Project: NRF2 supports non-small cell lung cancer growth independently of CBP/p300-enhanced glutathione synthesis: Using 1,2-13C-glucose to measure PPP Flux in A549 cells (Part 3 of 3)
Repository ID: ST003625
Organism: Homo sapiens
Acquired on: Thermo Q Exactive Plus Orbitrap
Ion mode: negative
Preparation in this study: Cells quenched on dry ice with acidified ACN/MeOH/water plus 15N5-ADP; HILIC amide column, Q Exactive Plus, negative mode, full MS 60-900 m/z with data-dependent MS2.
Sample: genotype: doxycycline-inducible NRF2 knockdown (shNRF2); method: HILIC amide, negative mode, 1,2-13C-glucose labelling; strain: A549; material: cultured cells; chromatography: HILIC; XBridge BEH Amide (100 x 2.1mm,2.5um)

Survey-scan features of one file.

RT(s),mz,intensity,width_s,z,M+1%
50,485.283,5.4e7,3,1,32
50,60.016,1.3e7,3,1,1
52,168.989,8.8e7,4,1,3
52,212.979,3.2e7,4,1,4
52,60.016,1.3e7,2,1,2
53,187.006,2.8e7,4,1,8
53,60.016,1.3e7,2,1,1
53,61.017,5.4e6,4,-,-
54,60.016,1.2e7,2,-,-
56,68.995,1.4e7,1,-,-
57,112.984,2.3e8,5,1,2
57,248.961,2.0e7,5,-,-
57,226.978,6.5e6,4,1,5
57,68.995,1.7e7,3,1,1
58,186.113,2.5e7,3,1,9
58,157.123,1.1e7,3,1,10
58,255.233,7.8e6,11,1,18
59,239.060,1.5e7,3,-,-
59,60.016,1.2e7,1,-,-
59,223.028,5.8e6,3,1,2
59,227.201,1.7e7,3,1,15
59,60.016,1.4e7,1,1,1
59,203.868,1.1e7,5,1,4
59,337.906,1.0e7,7,-,-
60,114.935,1.9e7,6,1,3
60,60.016,1.3e7,1,1,1
60,68.995,1.1e7,2,-,-
61,60.016,1.4e7,4,-,-
64,124.990,6.1e6,3,1,3
65,61.987,6.4e6,3,-,-
66,61.987,2.7e7,1,-,-
67,146.965,9.1e6,5,-,-
67,61.987,5.0e7,1,-,-
67,60.016,1.3e7,6,-,-
68,404.241,2.1e7,3,1,19
68,61.987,7.3e7,2,1,0
69,61.987,7.2e7,1,1,0
69,390.225,5.6e6,2,1,17
69,61.987,7.3e7,2,-,-
70,60.016,1.3e7,1,-,-
